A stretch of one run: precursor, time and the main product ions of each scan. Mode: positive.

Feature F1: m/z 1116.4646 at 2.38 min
243.100;2 / 482.268;2 / 498.102;6 / 499.105;1 / 500.104;3 / 501.097;1 / 644.015;1 / 1054.440;1 / 1068.459;1 / 1069.481;1 / 1070.450;1 / 1096.449;12 / 1097.455;8 / 1098.456;14 / 1099.459;9 / 1100.468;3 / 1114.463;73 / 1116.464;100

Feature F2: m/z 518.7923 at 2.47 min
72.049;11 / 114.066;10 / 120.055;6 / 121.060;6 / 140.081;6 / 142.064;22 / 150.069;100 / 185.073;11 / 270.183;6 / 308.149;11 / 325.147;6 / 348.708;8 / 356.712;7 / 378.926;13 / 416.246;6 / 445.248;8 / 448.249;6 / 510.287;7

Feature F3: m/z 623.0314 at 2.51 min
289.931;6 / 290.915;4 / 331.945;8 / 351.952;6 / 393.964;17 / 413.972;11 / 415.966;10 / 455.983;15 / 457.979;4 / 475.991;17 / 477.986;29 / 540.004;81 / 541.007;9 / 558.015;27 / 623.032;100

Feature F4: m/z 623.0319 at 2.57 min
269.923;4 / 289.932;6 / 290.915;4 / 291.927;4 / 331.944;10 / 351.951;8 / 393.964;21 / 395.959;5 / 413.971;13 / 415.968;14 / 455.983;18 / 457.978;6 / 475.991;18 / 477.985;31 / 540.004;94 / 541.007;11 / 558.015;31 / 623.032;100

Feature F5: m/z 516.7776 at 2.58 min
112.063;8 / 120.055;12 / 140.084;48 / 150.070;100 / 168.082;44 / 178.066;11 / 241.132;8 / 269.135;11 / 295.155;14 / 345.690;13 / 354.696;12 / 355.197;8 / 355.693;7 / 419.225;8 / 434.244;9 / 443.744;9 / 507.774;13 / 508.268;8

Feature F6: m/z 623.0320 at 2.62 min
289.931;5 / 331.943;8 / 351.952;7 / 393.964;17 / 413.970;10 / 415.968;11 / 455.983;16 / 457.979;5 / 475.991;17 / 477.985;33 / 478.983;4 / 540.004;83 / 541.006;9 / 558.015;25 / 623.032;100

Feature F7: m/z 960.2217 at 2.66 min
150.067;4 / 158.944;4 / 243.120;4 / 268.116;9 / 281.038;4 / 339.184;58 / 340.188;10 / 341.198;38 / 342.197;7 / 343.215;7 / 357.195;13 / 359.017;6 / 409.204;17 / 420.184;11 / 644.011;100 / 645.012;17 / 789.189;4 / 846.396;5

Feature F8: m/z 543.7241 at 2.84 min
70.035;11 / 112.061;22 / 114.065;23 / 120.055;29 / 142.064;31 / 225.104;14 / 227.986;99 / 229.984;100 / 255.983;16 / 257.983;14 / 268.120;19 / 341.691;15 / 342.191;12 / 373.069;10 / 375.064;10 / 409.204;11 / 469.182;11 / 534.721;10

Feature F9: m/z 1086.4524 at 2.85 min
229.982;3 / 268.118;3 / 285.978;2 / 308.148;3 / 375.056;2 / 403.060;2 / 405.052;2 / 409.203;3 / 498.094;2 / 500.103;4 / 501.112;2 / 565.306;2 / 644.006;2 / 1040.433;4 / 1042.441;2 / 1069.436;3 / 1084.456;81 / 1086.454;100

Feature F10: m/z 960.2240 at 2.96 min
151.067;4 / 239.088;5 / 288.921;4 / 339.182;59 / 340.191;22 / 341.201;29 / 342.202;6 / 343.216;5 / 355.066;6 / 357.197;12 / 644.012;100 / 645.016;8

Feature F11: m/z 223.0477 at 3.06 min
73.016;14 / 84.930;68 / 132.989;9 / 158.951;22 / 160.980;20 / 162.954;12 / 176.961;29 / 180.962;16 / 189.002;14 / 190.984;81 / 191.985;17 / 194.983;12 / 196.958;11 / 207.014;75 / 208.014;23 / 208.995;100 / 209.994;32 / 210.991;14

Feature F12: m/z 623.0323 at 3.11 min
269.924;4 / 289.932;5 / 290.916;4 / 329.948;4 / 331.944;10 / 351.952;8 / 353.949;5 / 393.964;20 / 413.971;12 / 415.967;13 / 455.982;18 / 457.976;5 / 475.989;20 / 477.986;30 / 540.004;85 / 541.008;10 / 558.015;26 / 623.032;100

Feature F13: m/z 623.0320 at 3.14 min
287.937;4 / 289.932;6 / 331.943;11 / 333.940;4 / 351.952;8 / 353.947;4 / 393.963;20 / 395.961;4 / 413.970;13 / 415.966;11 / 455.983;16 / 457.982;5 / 475.989;18 / 477.986;31 / 540.004;91 / 541.008;10 / 558.016;28 / 623.031;100

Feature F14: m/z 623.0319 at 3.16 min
269.924;4 / 289.933;6 / 331.945;11 / 351.952;6 / 353.947;4 / 393.965;17 / 413.970;10 / 415.966;11 / 455.984;17 / 457.979;6 / 475.990;17 / 477.985;32 / 540.005;84 / 541.007;11 / 558.016;30 / 623.032;100

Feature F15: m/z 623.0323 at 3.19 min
269.925;4 / 289.931;5 / 290.916;3 / 329.947;3 / 331.944;9 / 333.940;3 / 351.952;7 / 393.964;18 / 413.970;11 / 415.968;10 / 455.984;14 / 457.978;5 / 475.990;16 / 477.986;30 / 540.004;79 / 541.006;8 / 558.016;26 / 623.032;100

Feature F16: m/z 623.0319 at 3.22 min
289.932;5 / 291.927;4 / 331.944;10 / 351.951;7 / 353.947;4 / 373.957;4 / 393.964;19 / 413.971;14 / 415.966;12 / 455.983;16 / 457.979;5 / 475.990;19 / 477.986;34 / 478.984;4 / 540.004;87 / 541.007;9 / 558.015;29 / 623.031;100

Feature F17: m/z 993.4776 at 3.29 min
90.948;3 / 132.964;2 / 159.093;2 / 226.933;2 / 340.190;2 / 373.196;2 / 420.192;3 / 438.242;3 / 439.193;2 / 644.009;3 / 717.338;2 / 876.396;3 / 877.401;5 / 975.471;6 / 976.469;3 / 993.474;100

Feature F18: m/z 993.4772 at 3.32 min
150.072;9 / 226.934;6 / 268.115;8 / 271.154;11 / 326.165;11 / 437.235;16 / 555.392;5 / 644.007;12 / 876.474;6 / 877.410;9 / 993.475;100

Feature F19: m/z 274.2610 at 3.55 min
58.927;2 / 84.930;6 / 88.047;3 / 102.066;4 / 106.060;5 / 136.951;8 / 140.897;3 / 140.942;3 / 152.931;3 / 170.934;4 / 172.933;3 / 188.930;2 / 210.935;5 / 212.220;3 / 212.931;4 / 256.248;18 / 257.248;3 / 274.262;100

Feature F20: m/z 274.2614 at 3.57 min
70.033;3 / 76.942;2 / 84.931;8 / 88.047;13 / 102.064;5 / 106.061;8 / 117.972;2 / 136.950;5 / 140.895;2 / 152.924;5 / 154.963;3 / 214.902;2 / 256.249;21 / 257.249;7 / 274.262;100

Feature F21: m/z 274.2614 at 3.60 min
70.033;5 / 88.049;3 / 99.960;2 / 102.065;2 / 106.059;10 / 107.060;3 / 136.952;9 / 148.992;4 / 152.928;3 / 154.966;5 / 176.918;2 / 194.926;2 / 212.221;3 / 229.920;3 / 230.232;4 / 256.251;21 / 257.254;5 / 274.261;100

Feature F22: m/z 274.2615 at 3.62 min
70.034;4 / 84.931;4 / 88.048;3 / 98.959;3 / 99.959;3 / 102.065;8 / 106.061;7 / 123.092;3 / 135.095;3 / 136.951;6 / 152.925;6 / 154.963;8 / 158.956;3 / 188.947;3 / 194.923;3 / 230.231;3 / 256.250;25 / 274.261;100

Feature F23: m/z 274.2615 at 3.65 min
88.048;9 / 99.960;4 / 102.064;4 / 105.042;4 / 106.058;8 / 135.023;3 / 136.952;3 / 151.956;3 / 152.926;6 / 154.921;3 / 154.959;4 / 194.994;3 / 230.230;3 / 256.250;27 / 257.257;3 / 274.262;100

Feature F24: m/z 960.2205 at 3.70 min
292.159;6 / 339.183;63 / 340.192;9 / 341.198;48 / 343.205;7 / 344.217;4 / 357.193;14 / 644.010;100 / 645.012;11 / 826.776;4

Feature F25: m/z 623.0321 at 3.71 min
125.967;4 / 289.932;7 / 290.917;4 / 331.944;11 / 351.951;7 / 353.946;5 / 373.957;4 / 393.963;20 / 413.970;12 / 415.966;12 / 455.983;18 / 457.979;5 / 475.990;17 / 477.985;32 / 540.004;84 / 541.007;10 / 558.015;28 / 623.031;100

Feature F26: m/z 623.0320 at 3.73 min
269.924;4 / 289.932;5 / 331.944;12 / 333.940;4 / 351.951;9 / 353.947;4 / 393.964;20 / 395.959;4 / 413.970;14 / 415.966;13 / 455.982;18 / 457.979;6 / 475.990;19 / 477.985;34 / 540.004;89 / 541.006;10 / 558.015;29 / 623.032;100

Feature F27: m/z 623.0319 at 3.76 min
289.932;6 / 290.916;4 / 331.944;9 / 351.952;7 / 393.964;18 / 413.971;10 / 415.966;11 / 455.983;16 / 457.981;5 / 475.990;17 / 477.985;32 / 540.004;84 / 541.007;9 / 558.015;29 / 623.031;100

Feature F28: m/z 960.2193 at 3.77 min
225.036;5 / 339.185;51 / 340.187;8 / 341.198;31 / 342.201;6 / 343.212;6 / 357.197;8 / 358.192;5 / 622.017;5 / 644.011;100 / 645.016;13 / 698.804;4 / 850.719;6

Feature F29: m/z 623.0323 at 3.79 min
269.924;4 / 289.932;6 / 290.916;5 / 331.944;10 / 351.951;8 / 353.947;4 / 393.963;17 / 413.970;13 / 415.967;14 / 455.983;16 / 457.978;6 / 475.990;19 / 477.985;33 / 478.982;4 / 540.004;87 / 541.007;10 / 558.016;28 / 623.032;100

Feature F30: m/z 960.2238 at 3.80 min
339.184;49 / 340.188;15 / 341.200;24 / 342.206;7 / 357.196;10 / 622.015;5 / 644.011;100 / 645.023;10

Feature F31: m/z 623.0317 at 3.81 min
269.925;4 / 289.932;6 / 290.916;4 / 331.945;10 / 351.951;8 / 353.948;4 / 393.964;19 / 413.971;13 / 415.967;12 / 455.982;18 / 457.979;5 / 475.990;20 / 477.985;34 / 478.987;4 / 540.004;87 / 541.006;9 / 558.015;28 / 623.032;100

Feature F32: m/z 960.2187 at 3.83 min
149.115;4 / 339.181;49 / 340.184;18 / 341.199;45 / 357.197;14 / 449.917;5 / 622.033;7 / 644.014;100 / 645.012;13 / 689.723;6

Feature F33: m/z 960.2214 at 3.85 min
175.015;6 / 226.931;5 / 339.187;67 / 340.194;7 / 341.204;38 / 343.218;10 / 357.192;14 / 622.028;10 / 644.011;100 / 645.015;26 / 804.007;6

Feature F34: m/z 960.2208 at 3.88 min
339.181;59 / 340.187;7 / 341.201;32 / 357.193;17 / 644.010;100 / 645.017;19 / 726.744;6 / 896.521;6

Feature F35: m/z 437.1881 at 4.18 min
168.977;3 / 178.021;4 / 188.900;6 / 227.775;4 / 303.107;4 / 437.189;100

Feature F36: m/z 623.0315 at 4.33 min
125.967;4 / 269.924;4 / 289.931;6 / 290.916;4 / 331.944;11 / 351.952;8 / 353.946;5 / 393.964;18 / 413.971;12 / 415.967;11 / 455.982;16 / 457.981;5 / 475.990;15 / 477.985;32 / 540.005;87 / 541.008;10 / 558.016;30 / 623.032;100

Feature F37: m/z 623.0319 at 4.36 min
269.924;4 / 289.932;5 / 290.916;4 / 331.945;10 / 351.951;8 / 353.947;4 / 393.964;16 / 395.961;4 / 413.970;12 / 415.967;12 / 455.983;16 / 457.980;4 / 475.989;17 / 477.985;31 / 540.004;81 / 541.007;8 / 558.015;26 / 623.032;100

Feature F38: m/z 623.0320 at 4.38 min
289.932;7 / 291.926;4 / 329.949;4 / 331.945;9 / 351.951;8 / 353.947;4 / 393.964;21 / 413.970;13 / 415.967;13 / 455.983;18 / 457.979;6 / 475.990;20 / 477.986;34 / 478.985;4 / 540.004;84 / 541.006;9 / 558.015;30 / 623.032;100

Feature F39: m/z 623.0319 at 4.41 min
289.930;7 / 290.916;4 / 331.944;11 / 351.950;6 / 353.947;4 / 373.957;4 / 393.964;19 / 413.970;13 / 415.967;11 / 455.983;18 / 457.979;6 / 475.990;20 / 477.986;32 / 478.982;4 / 540.004;88 / 541.005;8 / 558.015;28 / 623.032;100

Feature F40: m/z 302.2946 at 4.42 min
70.033;3 / 88.049;7 / 106.060;5 / 129.046;2 / 135.093;2 / 143.064;3 / 145.079;6 / 147.096;3 / 154.919;2 / 159.095;3 / 170.086;2 / 171.097;2 / 173.072;3 / 185.114;3 / 258.265;3 / 263.172;2 / 284.281;18 / 302.293;100

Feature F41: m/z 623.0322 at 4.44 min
289.932;7 / 331.944;9 / 351.952;6 / 353.947;4 / 373.957;4 / 393.963;18 / 395.960;4 / 413.970;10 / 415.967;11 / 455.983;17 / 457.980;6 / 475.990;17 / 477.985;29 / 478.985;4 / 540.004;87 / 541.007;9 / 558.015;28 / 623.032;100

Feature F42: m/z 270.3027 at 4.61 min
84.932;2 / 97.963;3 / 115.975;2 / 136.952;2 / 148.989;3 / 154.964;2 / 186.203;42 / 187.206;4 / 188.945;2 / 226.244;3 / 250.937;2 / 270.302;100

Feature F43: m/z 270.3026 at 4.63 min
85.073;1 / 102.100;3 / 105.047;1 / 130.978;1 / 133.990;1 / 134.899;1 / 136.952;1 / 148.989;1 / 154.964;1 / 160.903;1 / 184.188;2 / 186.202;29 / 187.207;4 / 250.938;1 / 254.233;1 / 270.303;100

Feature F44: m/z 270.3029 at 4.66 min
84.932;1 / 85.073;1 / 100.082;1 / 102.100;3 / 114.104;1 / 132.906;1 / 136.951;1 / 145.081;1 / 152.924;1 / 154.963;1 / 184.187;3 / 185.191;1 / 186.203;33 / 187.206;2 / 188.211;1 / 270.302;100

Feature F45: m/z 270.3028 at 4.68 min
83.058;1 / 84.930;2 / 102.101;5 / 105.043;1 / 114.103;2 / 118.904;1 / 130.978;1 / 136.952;1 / 152.920;1 / 158.906;1 / 184.187;6 / 186.202;30 / 187.206;5 / 270.302;100

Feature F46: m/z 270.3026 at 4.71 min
84.929;1 / 102.101;4 / 128.963;1 / 133.993;1 / 134.938;1 / 136.952;4 / 152.920;2 / 160.901;1 / 184.189;3 / 186.203;35 / 187.206;3 / 206.913;1 / 226.237;2 / 228.804;2 / 254.234;2 / 270.302;100

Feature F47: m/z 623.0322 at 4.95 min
269.923;4 / 289.931;6 / 290.917;4 / 331.946;10 / 351.951;7 / 353.948;4 / 393.964;17 / 413.972;11 / 415.966;11 / 455.983;17 / 457.978;5 / 475.989;18 / 477.986;33 / 478.987;4 / 540.004;86 / 541.008;9 / 558.015;27 / 623.032;100

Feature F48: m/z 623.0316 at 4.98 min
269.924;4 / 289.931;5 / 329.950;4 / 331.943;10 / 351.951;8 / 393.964;19 / 395.961;4 / 413.971;11 / 415.967;13 / 455.983;15 / 457.979;5 / 475.990;21 / 477.985;33 / 540.005;87 / 541.007;10 / 558.015;30 / 623.032;100

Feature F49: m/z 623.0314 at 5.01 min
289.931;5 / 331.944;9 / 351.951;7 / 393.963;16 / 413.971;10 / 415.966;11 / 455.983;14 / 457.980;4 / 475.990;18 / 477.986;30 / 478.985;4 / 540.004;78 / 541.006;9 / 558.016;28 / 623.032;100

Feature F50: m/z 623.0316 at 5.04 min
269.924;4 / 289.932;6 / 291.927;4 / 331.944;8 / 333.940;4 / 351.952;7 / 353.946;4 / 393.964;18 / 413.970;12 / 415.966;12 / 455.983;16 / 457.978;5 / 475.991;19 / 477.986;32 / 540.004;83 / 541.007;10 / 558.016;24 / 623.032;100

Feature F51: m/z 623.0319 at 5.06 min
269.923;4 / 289.931;6 / 331.945;11 / 351.951;7 / 353.947;4 / 393.964;21 / 395.959;4 / 413.971;13 / 415.967;12 / 455.983;17 / 457.977;6 / 475.991;21 / 477.985;34 / 478.982;4 / 540.005;88 / 541.006;9 / 558.015;27 / 623.032;100

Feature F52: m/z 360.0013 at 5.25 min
84.928;52 / 133.078;55 / 147.023;57 / 149.074;50 / 188.896;71 / 358.202;100

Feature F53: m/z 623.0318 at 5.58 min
287.936;3 / 289.931;7 / 290.915;3 / 331.944;10 / 333.941;4 / 351.951;8 / 353.949;4 / 393.964;18 / 413.971;12 / 415.967;10 / 455.983;15 / 457.977;4 / 475.990;16 / 477.986;29 / 540.004;81 / 541.007;10 / 558.015;25 / 623.031;100

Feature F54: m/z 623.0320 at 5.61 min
269.923;4 / 289.931;5 / 331.945;10 / 351.950;8 / 353.947;4 / 393.963;18 / 413.971;12 / 415.966;11 / 455.983;15 / 457.978;5 / 475.990;17 / 477.986;31 / 540.004;82 / 541.005;10 / 558.015;28 / 623.032;100

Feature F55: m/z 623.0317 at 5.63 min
289.930;5 / 291.926;4 / 331.944;9 / 351.951;7 / 353.948;4 / 393.963;17 / 413.971;10 / 415.966;11 / 455.983;16 / 457.977;4 / 475.989;17 / 477.986;31 / 540.003;81 / 541.006;9 / 558.015;26 / 623.032;100

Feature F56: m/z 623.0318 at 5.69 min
269.923;4 / 289.932;5 / 331.944;10 / 351.952;7 / 353.947;4 / 393.964;18 / 413.971;12 / 415.966;10 / 455.983;14 / 457.979;5 / 475.989;16 / 477.986;30 / 478.985;4 / 540.004;80 / 541.007;9 / 558.015;26 / 623.032;100

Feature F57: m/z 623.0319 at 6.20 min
287.936;4 / 289.933;5 / 290.915;4 / 331.944;10 / 351.951;6 / 373.958;4 / 393.964;20 / 395.962;4 / 413.971;12 / 415.967;12 / 455.983;15 / 457.979;5 / 475.990;18 / 477.986;34 / 540.005;81 / 541.006;10 / 558.015;27 / 623.032;100

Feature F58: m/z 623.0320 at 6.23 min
289.932;5 / 291.927;4 / 331.945;10 / 351.951;8 / 353.946;4 / 393.964;22 / 413.971;13 / 415.967;13 / 455.983;19 / 457.979;5 / 475.991;20 / 477.985;34 / 478.986;5 / 540.004;94 / 541.007;10 / 558.016;31 / 559.018;4 / 623.032;100

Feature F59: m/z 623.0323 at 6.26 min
289.930;7 / 291.927;4 / 329.948;4 / 331.943;12 / 351.952;8 / 353.947;4 / 393.964;20 / 395.961;4 / 413.972;13 / 415.967;13 / 455.983;19 / 457.979;6 / 475.988;20 / 477.985;33 / 540.004;91 / 541.008;10 / 558.016;29 / 623.031;100

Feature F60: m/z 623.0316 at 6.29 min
269.923;4 / 289.931;5 / 331.945;9 / 351.951;6 / 353.946;4 / 393.963;17 / 413.971;11 / 415.966;11 / 455.982;14 / 457.980;5 / 475.990;16 / 477.986;29 / 540.004;80 / 541.007;9 / 558.016;25 / 623.032;100

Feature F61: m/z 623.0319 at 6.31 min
289.931;6 / 290.916;4 / 329.949;4 / 331.944;10 / 351.951;7 / 353.947;4 / 393.964;23 / 395.958;4 / 413.971;15 / 415.967;11 / 455.983;14 / 457.979;5 / 475.990;22 / 477.986;35 / 540.003;87 / 541.007;9 / 558.015;29 / 623.032;100

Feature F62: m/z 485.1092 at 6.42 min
225.022;2 / 485.108;100

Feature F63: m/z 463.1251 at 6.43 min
149.024;6 / 167.035;8 / 207.015;29 / 208.016;8 / 223.047;60 / 224.049;16 / 225.027;81 / 226.028;20 / 227.021;8 / 281.038;45 / 282.041;11 / 283.034;10 / 285.000;14 / 297.073;7 / 299.050;100 / 300.054;39 / 301.047;16 / 355.062;12

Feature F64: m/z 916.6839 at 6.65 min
104.080;27 / 184.055;19 / 189.030;6 / 242.936;6 / 368.038;7 / 437.969;6 / 462.861;6 / 468.190;7 / 510.385;40 / 511.402;12 / 512.834;8 / 531.535;6 / 548.536;18 / 572.346;9 / 780.967;7 / 898.673;8 / 899.670;7 / 916.680;100

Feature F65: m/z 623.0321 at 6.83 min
287.937;4 / 289.931;6 / 291.928;4 / 331.943;12 / 351.950;8 / 353.949;4 / 393.964;19 / 395.961;4 / 413.971;12 / 415.967;12 / 455.983;16 / 457.979;5 / 475.989;19 / 477.987;35 / 540.004;90 / 541.006;10 / 558.015;27 / 623.032;100

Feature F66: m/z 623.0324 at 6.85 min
289.930;4 / 331.945;9 / 351.952;6 / 353.947;4 / 393.963;16 / 413.971;9 / 415.966;10 / 455.984;14 / 457.979;5 / 475.990;14 / 477.985;28 / 540.004;73 / 541.007;8 / 558.016;24 / 623.032;100

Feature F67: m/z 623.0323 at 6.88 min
289.931;6 / 291.927;4 / 331.944;8 / 351.952;6 / 353.946;4 / 373.957;4 / 393.964;18 / 413.971;11 / 415.967;11 / 455.984;16 / 457.981;4 / 475.991;18 / 477.986;31 / 478.986;4 / 540.004;86 / 541.004;9 / 558.016;28 / 623.032;100

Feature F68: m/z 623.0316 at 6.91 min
289.932;5 / 331.944;8 / 351.951;6 / 373.957;4 / 393.964;15 / 413.970;9 / 415.968;12 / 455.984;14 / 457.978;5 / 475.990;17 / 477.985;27 / 540.004;78 / 541.006;10 / 558.016;24 / 623.032;100

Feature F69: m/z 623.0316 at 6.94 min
289.932;6 / 291.926;4 / 329.949;4 / 331.945;11 / 351.951;7 / 373.955;4 / 393.963;19 / 395.958;4 / 413.970;13 / 415.967;11 / 455.982;17 / 457.978;6 / 475.990;20 / 477.986;34 / 540.005;82 / 541.006;9 / 558.015;29 / 623.031;100

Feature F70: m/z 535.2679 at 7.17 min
73.016;4 / 149.022;3 / 223.048;18 / 225.025;14 / 266.986;6 / 281.038;8 / 284.997;21 / 299.051;17 / 300.053;6 / 355.062;36 / 356.062;10 / 357.057;3 / 371.093;5 / 433.196;4 / 435.247;5 / 447.215;8 / 507.272;9 / 535.267;100

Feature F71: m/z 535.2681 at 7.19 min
207.014;4 / 223.048;11 / 224.045;4 / 225.027;10 / 262.913;4 / 266.986;8 / 281.040;4 / 284.998;16 / 285.999;4 / 299.049;16 / 355.064;21 / 356.061;7 / 371.096;5 / 435.250;4 / 447.214;6 / 507.270;11 / 508.276;5 / 535.268;100

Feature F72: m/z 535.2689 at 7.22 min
223.050;13 / 262.908;6 / 280.250;4 / 281.036;7 / 284.998;4 / 285.995;5 / 299.053;7 / 355.062;12 / 357.056;4 / 435.245;10 / 447.212;6 / 448.222;5 / 474.253;5 / 506.223;4 / 507.275;11 / 508.278;6 / 533.250;6 / 535.270;100

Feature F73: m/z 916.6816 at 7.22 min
104.079;50 / 184.053;39 / 226.937;7 / 280.888;7 / 368.034;6 / 510.389;55 / 511.387;10 / 512.398;7 / 530.532;9 / 548.537;7 / 572.337;12 / 898.663;5 / 899.666;9 / 916.683;100

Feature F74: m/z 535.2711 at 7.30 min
73.016;5 / 140.046;5 / 184.868;8 / 225.030;7 / 245.848;6 / 262.238;6 / 262.909;11 / 264.254;7 / 267.985;5 / 282.273;7 / 284.996;10 / 299.043;6 / 355.060;17 / 356.068;6 / 435.258;8 / 507.273;5 / 533.257;9 / 535.266;100

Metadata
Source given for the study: Rivulariaceae
Mass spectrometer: maXis
Preparation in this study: Cyanobacteria extracts and SPE fractions; UltiMate 3000 UPLC, Kinetex 1.7 um C18 column (50x2.1 mm), maXis Impact HD Q-TOF, ESI.
Run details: method: C18 reversed phase LC-MS/MS, maXis Q-TOF, ESI
Dataset: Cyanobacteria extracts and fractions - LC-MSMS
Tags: Rivulariaceae, Cyanobacteria
Accession: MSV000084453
